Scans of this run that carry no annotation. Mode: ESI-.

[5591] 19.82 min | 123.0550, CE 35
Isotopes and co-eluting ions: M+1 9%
58.029 18%
60.992 6%
64.018 11%
65.005 5%
65.013 21%
66.008 4%
75.890 3%
79.017 4%
79.025 4%
79.029 8%
81.045 92%
82.028 29%
82.040 11%
95.024 5%
95.060 5%
96.027 4%
96.044 8%
123.055 100%

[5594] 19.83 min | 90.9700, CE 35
50.002 5%
52.900 1%
55.948 1%
59.966 1%
64.018 1%
74.989 8%
90.970 100%

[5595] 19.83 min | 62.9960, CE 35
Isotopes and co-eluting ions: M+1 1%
60.992 1%
62.996 100%

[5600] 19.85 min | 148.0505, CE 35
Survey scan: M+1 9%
65.013 13%
65.997 3%
67.029 3%
74.993 100%
79.029 3%
91.029 3%
92.049 8%
100.998 2%
105.044 6%
106.040 13%
121.040 7%
139.143 2%
146.096 8%
148.051 39%

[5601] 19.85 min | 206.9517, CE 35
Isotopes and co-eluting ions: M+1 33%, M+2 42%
74.993 1%
132.983 7%
188.941 1%
206.952 100%

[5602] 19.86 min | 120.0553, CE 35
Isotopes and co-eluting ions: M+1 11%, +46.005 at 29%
61.987 1%
65.013 4%
66.035 1%
71.877 1%
75.106 1%
79.029 4%
93.008 1%
94.992 5%
105.032 2%
117.043 1%
120.056 100%

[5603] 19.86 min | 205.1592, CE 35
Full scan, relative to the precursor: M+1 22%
65.997 1%
68.940 1%
72.011 1%
74.992 2%
76.990 1%
121.039 1%
127.044 1%
138.913 1%
148.051 1%
148.961 1%
164.939 1%
178.061 1%
189.128 1%
205.159 100%

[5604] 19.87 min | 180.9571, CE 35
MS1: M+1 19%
74.993 100%
75.993 2%
140.964 45%
158.975 20%
180.957 3%

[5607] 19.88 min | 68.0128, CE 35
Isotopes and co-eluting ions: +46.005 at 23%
50.002 35%
65.997 3%
68.013 100%

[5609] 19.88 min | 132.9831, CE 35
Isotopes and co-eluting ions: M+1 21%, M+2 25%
65.013 2%
67.029 1%
74.992 8%
82.040 1%
91.029 3%
92.024 1%
92.032 1%
93.000 3%
106.040 3%
132.983 100%

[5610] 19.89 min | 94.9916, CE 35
76.969 100%
94.992 46%

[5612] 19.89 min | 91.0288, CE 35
50.002 23%
60.903 3%
64.018 5%
74.990 42%
75.028 3%
91.029 100%

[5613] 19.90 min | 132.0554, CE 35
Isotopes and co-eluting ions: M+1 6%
50.002 4%
58.029 4%
64.018 5%
65.013 13%
67.029 64%
74.993 12%
77.013 3%
81.045 17%
90.017 2%
91.029 100%
93.000 3%
105.045 32%
106.040 2%
132.056 93%

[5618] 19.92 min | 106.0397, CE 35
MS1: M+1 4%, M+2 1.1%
64.018 11%
65.013 14%
106.040 100%

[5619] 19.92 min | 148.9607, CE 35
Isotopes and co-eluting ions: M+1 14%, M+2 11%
74.993 55%
75.993 1%
90.970 1%
106.040 3%
148.961 100%

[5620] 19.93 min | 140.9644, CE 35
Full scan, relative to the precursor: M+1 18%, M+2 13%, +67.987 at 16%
63.961 6%
74.993 100%

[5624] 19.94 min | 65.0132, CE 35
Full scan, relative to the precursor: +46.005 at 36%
64.005 2%
64.969 1%
65.013 100%

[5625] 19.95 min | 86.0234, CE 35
55.976 4%
56.068 4%
68.894 6%
86.023 100%

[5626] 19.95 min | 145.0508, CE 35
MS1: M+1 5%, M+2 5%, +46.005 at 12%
64.018 4%
65.013 9%
77.013 8%
100.122 3%
109.002 3%
117.090 3%
118.040 100%
145.051 41%

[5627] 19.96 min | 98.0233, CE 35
60.910 2%
66.008 3%
66.098 2%
98.024 100%

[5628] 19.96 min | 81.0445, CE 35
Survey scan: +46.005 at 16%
64.018 3%
65.013 16%
78.958 1%
81.045 100%

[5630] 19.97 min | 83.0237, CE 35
56.000 1%
65.013 1%
65.997 1%
83.024 100%

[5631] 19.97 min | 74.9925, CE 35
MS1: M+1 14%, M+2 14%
74.993 100%

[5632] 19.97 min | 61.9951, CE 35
60.992 1%
61.987 100%
61.995 46%

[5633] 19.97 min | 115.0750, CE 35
50.066 4%
66.013 5%
66.063 6%
68.911 5%
68.997 5%
71.013 7%
71.049 18%
71.942 5%
73.039 27%
74.993 54%
89.013 6%
115.075 100%

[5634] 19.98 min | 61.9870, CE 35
61.987 100%
61.995 45%

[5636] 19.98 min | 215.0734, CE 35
65.957 12%
66.965 22%
74.993 3%
81.952 1%
92.049 3%
93.053 4%
132.983 3%
136.023 1%
138.038 4%
139.042 2%
142.996 3%
144.000 5%
144.008 5%
147.100 8%
148.961 21%
149.115 15%
149.961 1%
158.007 1%
159.011 2%
171.019 1%
174.940 6%
188.954 2%
192.951 5%
192.972 1%
215.073 100%

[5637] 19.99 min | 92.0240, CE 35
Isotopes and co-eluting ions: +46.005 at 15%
50.002 6%
65.013 100%
92.024 65%

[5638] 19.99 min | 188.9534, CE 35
65.013 4%
65.997 4%
68.930 3%
74.993 10%
76.990 5%
81.044 4%
82.040 7%
90.970 36%
108.055 10%
109.039 3%
110.855 3%
120.055 4%
121.040 3%
121.051 3%
122.035 5%
132.983 21%
134.981 8%
143.830 3%
148.051 5%
149.046 5%
149.082 3%
150.066 3%
150.958 39%
157.172 3%
164.045 7%
164.939 100%
172.956 3%
172.964 4%

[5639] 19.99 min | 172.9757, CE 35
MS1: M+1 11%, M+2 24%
65.013 7%
67.029 3%
74.993 52%
81.044 2%
90.970 15%
91.029 6%
105.044 3%
106.040 3%
119.024 5%
130.040 2%
131.081 38%
132.055 12%
132.983 100%
133.984 3%
146.035 10%
146.071 4%
154.947 7%
154.959 22%
172.976 92%

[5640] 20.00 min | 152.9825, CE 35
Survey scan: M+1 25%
66.009 2%
74.993 13%
78.958 8%
79.929 2%
82.028 4%
83.024 2%
88.044 1%
90.067 1%
94.992 2%
110.919 1%
111.019 2%
111.055 4%
134.959 4%
152.982 100%

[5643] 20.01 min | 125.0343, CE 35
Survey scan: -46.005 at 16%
65.997 41%
67.029 40%
125.035 100%

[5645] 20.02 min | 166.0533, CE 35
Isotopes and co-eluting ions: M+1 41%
58.029 2%
65.013 3%
67.029 3%
72.079 2%
74.993 3%
79.956 44%
80.964 4%
81.044 4%
82.040 5%
83.024 2%
87.085 2%
90.008 2%
97.040 6%
109.039 4%
123.055 2%
124.050 10%
125.035 2%
139.050 3%
166.053 100%

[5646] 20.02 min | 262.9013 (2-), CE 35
60.992 16%
74.992 31%
156.942 17%
216.936 9%
222.915 43%
223.932 19%
225.443 9%
225.941 12%
236.435 14%
236.922 54%
236.933 21%
237.422 14%
245.439 23%
245.938 15%
249.424 11%
249.911 100%
249.923 13%
250.412 20%
258.429 57%
258.928 74%
259.428 14%
271.419 18%
271.905 18%
271.920 40%
272.418 13%
280.920 36%
306.899 30%
479.445 10%

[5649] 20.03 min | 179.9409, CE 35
54.032 9%
57.893 9%
58.029 10%
59.013 10%
65.013 9%
72.024 10%
74.993 100%
79.956 10%
117.872 10%
138.030 12%
138.066 18%
140.965 49%
158.975 20%

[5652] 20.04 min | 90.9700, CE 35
50.002 7%
59.966 1%
64.018 1%
65.013 1%
74.989 9%
80.927 1%
90.970 100%

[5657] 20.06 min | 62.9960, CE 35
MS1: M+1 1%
60.992 1%
62.996 100%

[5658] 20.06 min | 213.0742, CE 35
63.961 10%
64.969 21%
65.968 1%
66.965 1%
92.049 3%
93.053 3%
136.043 2%
137.046 1%
141.000 3%
142.004 4%
146.097 1%
147.100 7%
148.112 1%
149.115 11%
156.011 2%
157.015 2%
213.078 100%

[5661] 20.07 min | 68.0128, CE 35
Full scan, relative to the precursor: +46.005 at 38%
50.002 36%
65.997 4%
68.013 100%

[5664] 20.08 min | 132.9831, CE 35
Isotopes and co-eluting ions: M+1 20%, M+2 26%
64.018 1%
65.013 2%
67.029 1%
68.032 1%
74.993 8%
82.040 1%
91.029 3%
92.024 1%
92.032 1%
93.000 4%
105.044 1%
106.040 3%
132.983 100%

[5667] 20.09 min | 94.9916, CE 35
76.969 100%
94.992 47%

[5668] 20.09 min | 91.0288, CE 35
50.002 26%
57.063 2%
59.966 3%
62.905 3%
64.018 6%
73.911 3%
74.990 31%
91.029 100%

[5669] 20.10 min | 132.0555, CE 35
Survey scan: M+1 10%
50.002 3%
58.029 4%
64.018 8%
65.013 14%
66.034 2%
67.029 69%
68.944 2%
74.993 15%
77.013 3%
81.045 17%
89.013 2%
90.017 3%
90.034 3%
91.029 100%
105.045 30%
106.040 2%
130.040 3%
132.056 90%

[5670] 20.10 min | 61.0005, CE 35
60.992 100%

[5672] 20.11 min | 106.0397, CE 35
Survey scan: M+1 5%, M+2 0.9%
64.018 11%
65.013 16%
79.029 1%
106.040 100%

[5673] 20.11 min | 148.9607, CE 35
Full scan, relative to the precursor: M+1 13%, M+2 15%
74.993 57%
75.993 2%
90.970 1%
106.040 3%
148.961 100%

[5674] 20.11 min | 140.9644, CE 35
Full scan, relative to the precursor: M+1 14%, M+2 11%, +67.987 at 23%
63.961 5%
74.993 100%

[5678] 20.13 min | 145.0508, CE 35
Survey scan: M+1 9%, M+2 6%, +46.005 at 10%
63.915 3%
64.018 5%
65.013 8%
77.013 9%
84.888 3%
91.029 4%
105.032 3%
108.138 3%
118.040 100%
138.108 3%
145.051 48%

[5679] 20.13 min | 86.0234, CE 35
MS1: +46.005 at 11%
66.123 5%
77.855 5%
86.023 100%

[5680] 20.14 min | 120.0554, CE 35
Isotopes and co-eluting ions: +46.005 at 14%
61.987 2%
65.013 4%
78.033 1%
79.029 4%
81.980 1%
93.008 2%
94.992 8%
100.974 1%
120.056 100%

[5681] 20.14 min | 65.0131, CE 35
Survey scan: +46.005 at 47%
64.005 2%
64.969 1%
65.013 100%

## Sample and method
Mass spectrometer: Q Exactive
Preparation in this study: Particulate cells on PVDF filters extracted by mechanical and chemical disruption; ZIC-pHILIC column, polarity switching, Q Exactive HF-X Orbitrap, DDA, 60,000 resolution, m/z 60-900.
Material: marine particulate matter on filter
Setting: Puget Sound seawater, 8 m depth, summer
Latitude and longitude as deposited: 48.15 N, 123.01 W
Method: HILIC negative mode DDA
Treatment: unamended control (no labelled homarine)
Time: 0 hours
Title: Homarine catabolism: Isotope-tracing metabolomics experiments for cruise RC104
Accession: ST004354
